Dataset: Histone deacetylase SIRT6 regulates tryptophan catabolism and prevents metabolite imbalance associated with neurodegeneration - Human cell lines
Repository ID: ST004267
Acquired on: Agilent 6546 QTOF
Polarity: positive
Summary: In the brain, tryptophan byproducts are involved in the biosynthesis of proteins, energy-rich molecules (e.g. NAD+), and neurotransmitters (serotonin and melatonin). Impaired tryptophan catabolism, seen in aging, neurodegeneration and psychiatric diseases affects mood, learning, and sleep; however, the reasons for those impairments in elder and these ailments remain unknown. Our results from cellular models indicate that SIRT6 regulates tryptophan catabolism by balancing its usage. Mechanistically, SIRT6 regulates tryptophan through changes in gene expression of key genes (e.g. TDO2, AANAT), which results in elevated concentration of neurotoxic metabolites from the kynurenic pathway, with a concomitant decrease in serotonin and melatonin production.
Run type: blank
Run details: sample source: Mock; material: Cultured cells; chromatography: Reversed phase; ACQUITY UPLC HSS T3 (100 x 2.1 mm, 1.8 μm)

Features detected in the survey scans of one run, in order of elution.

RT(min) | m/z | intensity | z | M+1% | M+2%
1.76 | 371.079 | 1.2e4 | - | - | -
1.76 | 118.456 | 1.0e4 | - | - | -
1.76 | 258.166 | 9.7e3 | - | - | -
1.76 | 333.132 | 9.5e3 | - | - | -
1.76 | 795.071 | 9.4e3 | - | - | -
1.78 | 364.125 | 4.2e4 | - | - | -
1.78 | 172.977 | 2.2e4 | - | - | -
1.78 | 156.042 | 2.1e4 | - | - | -
1.78 | 162.050 | 1.8e4 | - | - | -
1.80 | 158.002 | 6.5e4 | - | - | -
1.80 | 141.958 | 6.2e4 | - | - | -
1.80 | 155.054 | 5.6e4 | - | - | -
1.80 | 60.055 | 4.4e4 | - | - | -
1.80 | 61.007 | 4.4e4 | - | - | -
1.80 | 125.986 | 3.9e4 | - | - | -
1.80 | 167.012 | 3.7e4 | - | - | -
1.80 | 199.987 | 3.5e4 | - | - | -
1.80 | 202.129 | 3.3e4 | - | - | -
1.80 | 171.992 | 2.7e4 | - | - | -
1.80 | 130.966 | 2.6e4 | - | - | -
1.80 | 130.008 | 1.8e4 | - | - | -
1.80 | 122.089 | 1.7e4 | - | - | -
1.80 | 165.087 | 1.6e4 | - | - | -
1.80 | 127.061 | 1.6e4 | - | - | -
1.80 | 90.008 | 1.6e4 | - | - | -
1.80 | 145.108 | 1.5e4 | - | - | -
1.80 | 190.979 | 1.3e4 | - | - | -
1.80 | 88.509 | 1.2e4 | - | - | -
1.80 | 156.966 | 1.2e4 | - | - | -
1.80 | 689.210 | 1.1e4 | - | - | -
1.80 | 186.075 | 9.6e3 | - | - | -
1.80 | 186.981 | 9.4e3 | - | - | -
1.80 | 102.034 | 9.2e3 | - | - | -
1.83 | 90.507 | 6.6e4 | - | - | -
1.83 | 73.532 | 4.3e4 | - | - | -
1.83 | 143.039 | 3.0e4 | - | - | -
1.83 | 91.504 | 2.6e4 | - | - | -
1.83 | 606.919 | 2.1e4 | - | - | -
1.83 | 213.134 | 1.7e4 | - | - | -
1.83 | 111.020 | 1.6e4 | - | - | -
1.83 | 427.190 | 1.6e4 | - | - | -
1.83 | 302.099 | 1.5e4 | - | - | -
1.83 | 90.066 | 1.4e4 | - | - | -
1.83 | 102.013 | 1.2e4 | - | - | -
1.85 | 164.091 | 5.7e4 | 1 | 8 | -
1.85 | 134.117 | 4.9e4 | - | - | -
1.85 | 172.956 | 4.4e4 | - | - | -
1.85 | 350.185 | 4.0e4 | - | - | -
1.85 | 121.072 | 2.5e4 | - | - | -
1.85 | 254.159 | 2.5e4 | - | - | -
1.85 | 120.076 | 1.5e4 | - | - | -
1.85 | 174.954 | 1.5e4 | - | - | -
1.85 | 198.087 | 1.1e4 | - | - | -
1.85 | 76.039 | 1.0e4 | - | - | -
1.87 | 199.036 | 3.5e4 | - | - | -
1.87 | 346.009 | 2.0e4 | - | - | -
1.87 | 357.984 | 1.8e4 | - | - | -
1.87 | 238.035 | 1.8e4 | - | - | -
1.87 | 177.123 | 1.3e4 | - | - | -
1.87 | 236.148 | 1.3e4 | - | - | -
1.87 | 508.933 | 1.2e4 | - | - | -
1.87 | 187.999 | 1.1e4 | - | - | -
1.87 | 131.081 | 1.1e4 | - | - | -
1.87 | 206.065 | 1.1e4 | - | - | -
1.87 | 354.010 | 9.8e3 | - | - | -
1.87 | 353.028 | 9.4e3 | - | - | -
1.89 | 98.984 | 4.5e4 | - | - | -
1.89 | 127.039 | 4.2e4 | 1 | 9 | -
1.89 | 145.049 | 4.1e4 | - | - | -
1.89 | 107.070 | 3.0e4 | - | - | -
1.89 | 87.044 | 3.0e4 | - | - | -
1.89 | 233.014 | 2.4e4 | - | - | -
1.89 | 144.982 | 1.9e4 | - | - | -
1.89 | 162.039 | 1.7e4 | - | - | -
1.89 | 89.059 | 1.5e4 | - | - | -
1.89 | 255.231 | 1.1e4 | - | - | -
1.89 | 335.278 | 1.1e4 | - | - | -
1.89 | 152.047 | 9.7e3 | - | - | -
1.91 | 635.853 | 2.4e4 | 1 | 21 | -
1.91 | 379.305 | 1.3e4 | - | - | -
1.91 | 239.148 | 1.3e4 | - | - | -
1.91 | 151.096 | 9.2e3 | - | - | -
1.93 | 167.129 | 2.5e4 | - | - | -
1.95 | 142.938 | 5.9e4 | - | - | -
1.95 | 658.880 | 5.4e4 | 1 | 19 | 8
1.95 | 137.983 | 5.3e4 | - | - | -
1.95 | 231.016 | 5.0e4 | - | - | -
1.95 | 144.076 | 2.7e4 | - | - | -
1.95 | 82.989 | 2.4e4 | - | - | -
1.95 | 120.956 | 1.9e4 | - | - | -
1.95 | 257.932 | 1.9e4 | - | - | -
1.95 | 115.050 | 1.3e4 | - | - | -
1.95 | 262.887 | 1.3e4 | - | - | -
1.95 | 133.027 | 1.3e4 | - | - | -
1.95 | 240.905 | 1.2e4 | - | - | -
1.95 | 313.869 | 1.1e4 | - | - | -
1.95 | 148.133 | 1.0e4 | - | - | -
1.95 | 91.039 | 9.7e3 | - | - | -
1.95 | 261.926 | 9.7e3 | - | - | -
1.97 | 111.020 | 5.3e4 | - | - | -
1.97 | 308.914 | 1.6e4 | 1 | 14 | 29
1.97 | 235.949 | 1.5e4 | - | - | -
1.97 | 102.013 | 1.2e4 | - | - | -
1.97 | 292.941 | 1.1e4 | - | - | -
1.99 | 171.993 | 4.4e4 | - | - | -
1.99 | 130.966 | 4.0e4 | - | - | -
1.99 | 143.039 | 2.3e4 | - | - | -
1.99 | 202.997 | 2.0e4 | - | - | -
1.99 | 236.945 | 2.0e4 | 1 | 18 | 46
1.99 | 114.066 | 1.7e4 | - | - | -
1.99 | 331.906 | 1.5e4 | - | - | -
1.99 | 267.108 | 1.5e4 | - | - | -
1.99 | 301.975 | 1.1e4 | 2 | 37 | -
1.99 | 193.920 | 1.1e4 | - | - | -
2.01 | 210.923 | 4.1e4 | - | - | -
2.01 | 85.051 | 1.4e4 | - | - | -
2.01 | 83.060 | 1.4e4 | - | - | -
2.01 | 104.034 | 1.0e4 | - | - | -
2.01 | 252.976 | 9.2e3 | - | - | -
2.01 | 234.957 | 9.1e3 | - | - | -
2.03 | 218.974 | 5.7e4 | - | - | -
2.03 | 251.949 | 3.4e4 | 1 | 10 | -
2.03 | 96.044 | 1.9e4 | - | - | -
2.03 | 98.060 | 1.7e4 | - | - | -
2.03 | 645.922 | 1.6e4 | - | - | -
2.03 | 177.948 | 1.5e4 | - | - | -
2.03 | 294.994 | 1.1e4 | - | - | -
2.05 | 104.045 | 3.7e4 | - | - | -
2.05 | 565.966 | 1.9e4 | - | - | -
2.05 | 290.879 | 1.8e4 | - | - | -
2.05 | 180.086 | 1.5e4 | - | - | -
2.05 | 127.086 | 1.3e4 | - | - | -
2.05 | 97.028 | 1.1e4 | - | - | -
2.08 | 267.268 | 1.9e4 | - | - | -
2.08 | 209.139 | 1.2e4 | - | - | -
2.08 | 192.122 | 1.2e4 | - | - | -
2.08 | 102.034 | 9.4e3 | - | - | -
2.10 | 116.107 | 3.2e4 | - | - | -
2.10 | 209.964 | 1.8e4 | - | - | -
2.10 | 190.979 | 1.2e4 | - | - | -
2.10 | 208.093 | 1.0e4 | - | - | -
2.12 | 167.091 | 4.3e4 | - | - | -
2.12 | 77.059 | 3.6e4 | - | - | -
2.12 | 102.055 | 2.2e4 | - | - | -
2.12 | 162.076 | 1.9e4 | - | - | -
2.12 | 674.875 | 1.8e4 | - | - | -
2.12 | 154.097 | 1.8e4 | - | - | -
2.12 | 309.471 | 1.7e4 | 2 | 34 | -
2.12 | 151.049 | 1.5e4 | - | - | -
2.12 | 594.918 | 1.3e4 | - | - | -
2.12 | 184.118 | 1.3e4 | - | - | -
2.12 | 189.073 | 1.3e4 | - | - | -
2.12 | 256.092 | 1.0e4 | - | - | -
2.12 | 68.993 | 9.4e3 | - | - | -
2.12 | 89.008 | 9.2e3 | - | - | -
2.14 | 117.066 | 7.4e4 | - | - | -
2.14 | 90.507 | 6.1e4 | - | - | -
2.14 | 301.473 | 5.6e4 | - | - | -
2.14 | 61.007 | 4.1e4 | - | - | -
2.14 | 178.143 | 3.6e4 | - | - | -
2.14 | 321.987 | 2.5e4 | 1 | 11 | -
2.14 | 280.960 | 2.3e4 | - | - | -
2.14 | 156.966 | 2.2e4 | - | - | -
2.14 | 622.913 | 1.3e4 | 1 | 21 | -
2.14 | 117.102 | 1.1e4 | - | - | -
2.16 | 146.117 | 7.3e4 | - | - | -
2.16 | 199.987 | 6.5e4 | 1 | 8 | 4
2.16 | 57.069 | 5.3e4 | - | - | -
2.16 | 136.061 | 5.0e4 | 1 | 6 | -
2.16 | 348.069 | 3.1e4 | - | - | -
2.16 | 98.096 | 1.7e4 | - | - | -
2.16 | 238.918 | 1.7e4 | - | - | -
2.16 | 96.961 | 1.3e4 | - | - | -
2.16 | 537.886 | 1.3e4 | - | - | -
2.16 | 576.909 | 9.2e3 | - | - | -
2.18 | 101.003 | 6.0e4 | - | - | -
2.18 | 141.066 | 2.7e4 | - | - | -
2.18 | 152.056 | 1.8e4 | - | - | -
2.18 | 115.050 | 1.3e4 | - | - | -
2.18 | 87.055 | 1.3e4 | - | - | -
2.18 | 194.138 | 1.2e4 | - | - | -
2.18 | 186.980 | 1.1e4 | - | - | -
2.18 | 170.117 | 1.1e4 | - | - | -
2.20 | 329.137 | 5.1e4 | - | - | -
2.20 | 220.117 | 2.3e4 | - | - | -
2.20 | 184.132 | 9.5e3 | - | - | -
2.22 | 146.092 | 6.7e4 | - | - | -
2.22 | 334.160 | 5.8e4 | - | - | -
2.22 | 668.126 | 5.3e4 | - | - | -
2.22 | 387.051 | 5.2e4 | - | - | -
2.22 | 355.113 | 4.5e4 | - | - | -
2.22 | 262.139 | 4.3e4 | - | - | -
2.22 | 427.191 | 3.3e4 | - | - | -
2.22 | 883.172 | 3.2e4 | - | - | -
2.22 | 205.103 | 3.1e4 | - | - | -
2.22 | 189.123 | 2.8e4 | - | - | -
2.22 | 118.324 | 2.7e4 | - | - | -
2.22 | 190.107 | 2.6e4 | - | - | -
2.22 | 128.081 | 2.5e4 | - | - | -
2.22 | 189.087 | 2.3e4 | - | - | -
